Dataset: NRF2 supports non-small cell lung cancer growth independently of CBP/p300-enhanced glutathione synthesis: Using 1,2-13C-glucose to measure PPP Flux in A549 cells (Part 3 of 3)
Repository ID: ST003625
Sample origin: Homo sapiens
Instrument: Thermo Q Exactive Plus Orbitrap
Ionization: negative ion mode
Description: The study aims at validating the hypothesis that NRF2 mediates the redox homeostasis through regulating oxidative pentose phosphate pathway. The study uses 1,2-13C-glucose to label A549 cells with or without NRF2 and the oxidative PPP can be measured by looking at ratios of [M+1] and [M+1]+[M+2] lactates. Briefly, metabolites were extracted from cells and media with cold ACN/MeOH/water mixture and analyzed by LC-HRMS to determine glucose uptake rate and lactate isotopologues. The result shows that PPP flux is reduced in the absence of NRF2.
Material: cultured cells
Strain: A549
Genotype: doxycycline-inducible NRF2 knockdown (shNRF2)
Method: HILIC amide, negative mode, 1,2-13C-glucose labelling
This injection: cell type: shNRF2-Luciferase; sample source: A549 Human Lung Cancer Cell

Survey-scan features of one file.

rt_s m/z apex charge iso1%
489 123.901 4.8e5 - -
489 119.034 4.6e5 - -
489 127.000 1.4e6 - -
490 61.987 4.1e6 - -
491 84.950 1.4e6 - -
491 89.023 1.6e6 - -
492 130.086 1.8e6 - -
492 89.023 1.6e6 - -
492 121.028 5.3e5 - -
493 61.017 5.3e6 - -
493 61.987 4.1e6 - -
493 89.023 1.5e6 - -
494 89.023 1.5e6 - -
494 91.030 8.3e5 - -
495 112.050 1.6e6 - -
495 82.953 3.8e6 - -
497 61.017 5.3e6 - -
497 61.987 4.1e6 - -
497 84.950 1.3e6 - -
497 127.000 1.2e6 - -
497 135.020 6.0e5 - -
498 119.034 4.4e5 - -
499 61.017 5.3e6 - -
499 82.953 3.9e6 - -
499 127.000 1.2e6 - -
499 89.023 1.6e6 - -
499 84.950 1.3e6 - -
500 61.017 5.2e6 - -
501 112.050 1.8e6 - -
501 91.030 8.6e5 - -
501 135.020 6.2e5 - -
501 115.003 4.6e5 - -
502 114.055 1.2e6 - -
502 61.017 5.2e6 - -
502 88.039 3.2e6 - -
502 130.086 2.0e6 - -
502 127.000 1.3e6 - -
502 82.953 4.0e6 - -
503 89.023 1.6e6 - -
503 91.030 8.3e5 - -
503 116.071 7.6e5 - -
503 61.017 5.3e6 - -
503 119.034 4.7e5 - -
504 61.987 4.2e6 - -
504 61.017 5.1e6 - -
505 89.023 1.7e6 - -
505 84.950 1.4e6 - -
506 61.987 4.1e6 - -
506 88.039 3.1e6 - -
506 135.020 6.6e5 - -
506 119.034 4.5e5 - -
507 84.950 1.5e6 - -
507 119.034 4.3e5 - -
507 127.000 1.2e6 - -
509 82.953 4.1e6 - -
509 127.000 1.3e6 - -
509 61.017 5.3e6 - -
510 119.034 4.2e5 - -
510 82.953 4.2e6 - -
510 130.086 1.7e6 - -
511 61.987 4.3e6 - -
511 84.950 1.4e6 - -
511 119.016 7.0e5 - -
512 61.987 4.1e6 - -
513 130.086 1.7e6 - -
513 89.023 1.7e6 - -
513 61.017 5.3e6 - -
514 84.950 1.4e6 - -
514 91.030 8.4e5 - -
514 61.017 5.2e6 - -
514 82.953 4.0e6 - -
515 61.987 4.3e6 - -
515 127.000 1.4e6 - -
516 61.987 4.2e6 - -
516 119.034 4.9e5 - -
516 127.000 1.2e6 - -
516 91.030 8.0e5 - -
518 82.953 4.1e6 - -
518 84.950 1.5e6 - -
518 61.017 5.3e6 - -
518 130.086 1.7e6 - -
518 115.003 4.9e5 - -
519 61.987 4.2e6 - -
520 82.953 4.0e6 - -
520 89.023 1.6e6 - -
520 130.086 1.6e6 - -
520 91.030 8.6e5 - -
521 89.023 1.7e6 - -
522 61.987 4.2e6 - -
523 130.086 1.6e6 - -
523 127.000 1.2e6 - -
524 135.020 6.5e5 - -
524 89.023 1.6e6 - -
524 84.950 1.4e6 - -
524 127.000 1.3e6 - -
524 91.030 8.6e5 - -
525 130.086 1.5e6 - -
525 61.017 5.3e6 - -
525 89.023 1.8e6 - -
526 61.987 3.9e6 - -
526 84.950 1.5e6 - -
527 61.017 5.2e6 - -
527 61.987 4.0e6 - -
527 82.953 4.3e6 - -
529 61.987 4.0e6 - -
529 130.086 1.5e6 - -
529 123.901 4.6e5 - -
530 135.020 6.5e5 - -
530 94.979 5.5e5 - -
530 127.000 1.3e6 - -
531 61.017 5.2e6 - -
531 119.034 4.3e5 - -
531 89.023 1.7e6 - -
532 91.030 8.6e5 - -
533 82.953 4.0e6 - -
534 61.017 4.8e6 - -
534 61.987 3.8e6 - -
534 89.023 1.7e6 - -
535 84.950 1.4e6 - -
535 61.017 5.3e6 - -
536 84.950 1.4e6 - -
536 61.987 3.9e6 - -
536 127.000 1.3e6 - -
537 61.017 5.0e6 - -
537 130.086 1.4e6 - -
538 61.987 3.9e6 - -
539 91.030 8.6e5 - -
539 82.953 4.1e6 - -
539 84.950 1.4e6 - -
539 119.034 4.3e5 - -
539 61.017 5.2e6 - -
539 89.023 1.7e6 - -
539 61.987 3.7e6 - -
540 130.086 1.6e6 - -
540 84.950 1.4e6 - -
541 119.034 4.4e5 - -
541 61.017 5.2e6 - -
541 127.000 1.3e6 - -
542 82.953 4.1e6 - -
542 119.034 4.4e5 - -
543 82.953 4.2e6 - -
544 91.030 9.3e5 - -
544 119.034 4.6e5 - -
544 123.901 4.6e5 - -
544 84.950 1.5e6 - -
544 82.953 4.2e6 - -
544 88.039 2.8e6 - -
545 61.987 4.0e6 - -
545 127.000 1.3e6 - -
545 121.028 4.7e5 - -
545 89.023 1.7e6 - -
546 84.950 1.4e6 - -
547 61.017 5.3e6 - -
547 89.023 1.8e6 - -
547 61.987 3.9e6 - -
547 119.034 4.3e5 - -
548 82.953 4.3e6 - -
549 84.950 1.4e6 - -
549 61.987 3.8e6 - -
550 88.039 2.8e6 - -
550 130.086 1.5e6 - -
550 91.030 9.2e5 - -
551 119.034 4.4e5 - -
551 127.000 1.2e6 - -
552 84.950 1.4e6 - -
553 89.023 1.7e6 - -
554 82.953 4.3e6 - -
554 130.086 1.4e6 - -
556 61.017 5.2e6 - -
556 119.016 7.2e5 - -
557 89.023 1.6e6 - -
557 127.000 1.2e6 - -
557 116.071 5.6e5 - -
557 119.034 4.8e5 - -
558 89.023 1.6e6 - -
558 119.034 4.6e5 - -
559 61.017 5.1e6 - -
560 84.950 1.4e6 - -
560 127.000 1.2e6 - -
560 119.034 4.4e5 - -
560 82.953 4.1e6 - -
561 61.987 3.7e6 - -
561 127.000 1.3e6 - -
562 61.987 3.9e6 - -
562 89.023 1.7e6 - -
562 84.950 1.5e6 - -
563 121.028 4.9e5 - -
563 130.087 1.1e6 - -
564 61.017 5.2e6 - -
564 91.030 9.3e5 - -
564 89.023 1.7e6 - -
564 134.017 5.2e5 - -
565 82.953 4.2e6 - -
565 88.039 2.6e6 - -
565 130.086 1.4e6 - -
565 119.034 5.2e5 - -
565 115.003 4.7e5 - -
566 89.023 1.8e6 - -
566 130.086 1.2e6 - -
567 127.000 1.3e6 - -
567 61.017 5.2e6 - -
567 61.987 3.8e6 - -
568 119.034 4.9e5 - -
569 61.017 5.1e6 - -
570 61.017 5.2e6 - -
570 84.950 1.5e6 - -
570 119.034 4.6e5 - -
571 82.953 4.1e6 - -
571 89.023 1.8e6 - -
571 127.000 1.3e6 - -
571 91.030 9.3e5 - -
571 130.086 1.3e6 - -
572 111.019 1.0e6 - -
572 135.020 7.4e5 - -
572 130.086 1.2e6 - -
572 115.003 5.2e5 - -
572 61.987 3.8e6 - -
573 82.953 4.1e6 - -
573 84.950 1.5e6 - -
573 89.023 1.6e6 - -
575 127.000 1.3e6 - -
575 119.034 4.8e5 - -
576 61.017 5.3e6 - -
576 133.013 4.8e6 - -
576 84.950 1.5e6 - -
576 130.086 1.2e6 - -
576 82.953 4.1e6 - -
578 89.023 1.8e6 - -
578 119.034 5.2e5 - -
578 127.000 1.2e6 - -
578 91.030 8.7e5 - -
578 130.086 1.2e6 - -
579 119.034 4.3e5 - -
579 84.950 1.4e6 - -
580 119.034 4.6e5 - -
581 61.017 5.1e6 - -
581 91.030 9.1e5 - -
581 89.023 1.7e6 - -
581 61.987 3.5e6 - -
581 130.086 1.1e6 - -
582 61.017 5.2e6 - -
582 119.034 4.9e5 - -
584 82.953 4.1e6 - -
584 127.000 1.2e6 - -
584 91.030 8.6e5 - -
584 84.950 1.4e6 - -
584 112.050 9.8e5 - -
585 61.987 3.6e6 - -
586 82.953 4.3e6 - -
586 89.023 1.8e6 - -
586 127.000 1.2e6 - -
586 130.087 1.0e6 - -
586 119.034 5.0e5 - -
587 82.953 4.0e6 - -
587 61.987 3.6e6 - -
587 127.000 1.2e6 - -
588 61.987 3.6e6 - -
588 84.950 1.4e6 - -
588 130.086 1.1e6 - -
588 89.023 1.6e6 - -
588 127.000 1.2e6 - -
589 61.017 5.1e6 - -
589 89.023 1.8e6 - -
589 82.953 4.0e6 - -
590 119.034 4.9e5 - -
590 61.987 3.6e6 - -
591 61.017 5.0e6 - -
591 61.017 5.2e6 - -
591 127.000 1.3e6 - -
591 82.953 4.1e6 - -
592 61.987 3.7e6 - -
592 135.020 6.9e5 - -
592 84.950 1.4e6 - -
592 119.034 4.8e5 - -
593 61.987 3.6e6 - -
594 61.017 4.9e6 - -
594 84.950 1.4e6 - -
594 119.034 4.3e5 - -
595 84.950 1.4e6 - -
596 61.987 3.3e6 - -
596 89.023 1.8e6 - -
596 61.017 5.1e6 - -
596 111.019 1.0e6 - -
597 91.030 8.9e5 - -
597 127.000 1.2e6 - -
598 61.987 3.3e6 - -
598 91.030 9.6e5 - -
599 130.086 1.0e6 - -
599 82.953 4.0e6 - -
599 119.034 4.9e5 - -
601 130.086 1.0e6 - -
601 82.953 4.0e6 - -
602 112.050 8.1e5 - -
602 88.039 2.4e6 - -
602 89.023 1.9e6 - -
603 82.953 4.1e6 - -
604 61.987 3.4e6 - -
604 84.950 1.5e6 - -
605 130.086 9.7e5 - -
605 127.000 1.3e6 - -
605 119.016 6.4e5 - -
605 61.017 5.4e6 - -
605 119.034 5.6e5 - -
605 116.071 4.1e5 - -
607 91.030 9.3e5 - -
607 130.086 9.7e5 - -
609 82.953 4.0e6 - -
609 91.030 8.9e5 - -
609 89.023 1.7e6 - -
609 130.086 9.6e5 - -
609 61.017 5.2e6 - -
609 84.950 1.4e6 - -
609 119.034 4.6e5 - -
610 121.028 4.9e5 - -
610 130.086 9.4e5 - -
610 91.030 8.7e5 - -
611 61.017 5.1e6 - -
612 61.987 3.4e6 - -
612 91.030 9.6e5 - -
612 89.023 1.8e6 - -
613 119.034 4.9e5 - -
614 82.953 4.2e6 - -
614 130.086 1.0e6 - -
614 119.016 6.8e5 - -
614 61.987 3.3e6 - -
614 127.000 1.2e6 - -
615 91.030 9.3e5 - -
615 119.034 4.5e5 - -
615 89.023 1.8e6 - -
616 61.017 5.2e6 - -
616 130.086 9.3e5 - -
616 89.023 1.7e6 - -
618 82.953 4.1e6 - -
619 130.086 8.8e5 - -
619 61.017 5.0e6 - -
619 84.950 1.4e6 - -
620 127.000 1.2e6 - -
621 61.987 3.2e6 - -
622 84.950 1.4e6 - -
622 130.086 9.1e5 - -
623 82.953 4.0e6 - -
623 119.034 4.9e5 - -
623 61.987 3.3e6 - -
623 89.023 1.8e6 - -
624 84.950 1.4e6 - -
625 89.023 1.8e6 - -
625 130.086 9.0e5 - -
625 61.017 5.0e6 - -
625 82.953 4.1e6 - -
625 127.000 1.2e6 - -
625 91.030 9.2e5 - -
626 61.987 3.2e6 - -
626 89.023 1.8e6 - -
627 119.034 4.7e5 - -
627 84.950 1.5e6 - -
628 130.086 8.8e5 - -
628 82.953 4.1e6 - -
628 89.023 1.7e6 - -
628 73.028 5.6e5 - -
629 61.987 3.3e6 - -
629 135.020 5.0e5 - -
629 147.029 3.4e5 - -
630 89.023 1.9e6 - -
630 127.000 1.2e6 - -
630 82.953 4.0e6 - -
631 84.950 1.4e6 - -
631 82.953 3.9e6 - -
631 91.030 9.5e5 - -
632 112.050 7.0e5 - -
632 82.953 4.2e6 - -
632 119.034 5.1e5 - -
632 130.086 8.9e5 - -
632 135.020 5.3e5 - -
633 61.017 5.2e6 - -
633 134.017 4.0e5 - -
633 84.950 1.5e6 - -
634 82.953 4.0e6 - -
634 89.023 1.7e6 - -
635 127.000 1.2e6 - -
635 61.017 5.2e6 - -
635 119.034 5.2e5 - -
635 127.000 1.0e6 - -
636 82.953 4.3e6 - -
636 119.016 6.5e5 - -
636 89.023 1.7e6 - -
637 119.034 4.7e5 - -
637 84.950 1.5e6 - -
638 61.017 5.1e6 - -
638 130.086 7.9e5 - -
639 89.023 1.8e6 - -
639 84.950 1.4e6 - -
639 135.020 4.8e5 - -
639 91.030 9.2e5 - -
639 119.034 5.1e5 - -
639 127.000 1.2e6 - -
640 61.017 5.0e6 - -
640 82.953 4.2e6 - -
640 89.023 1.8e6 - -
641 119.034 5.2e5 - -
641 84.950 1.5e6 - -
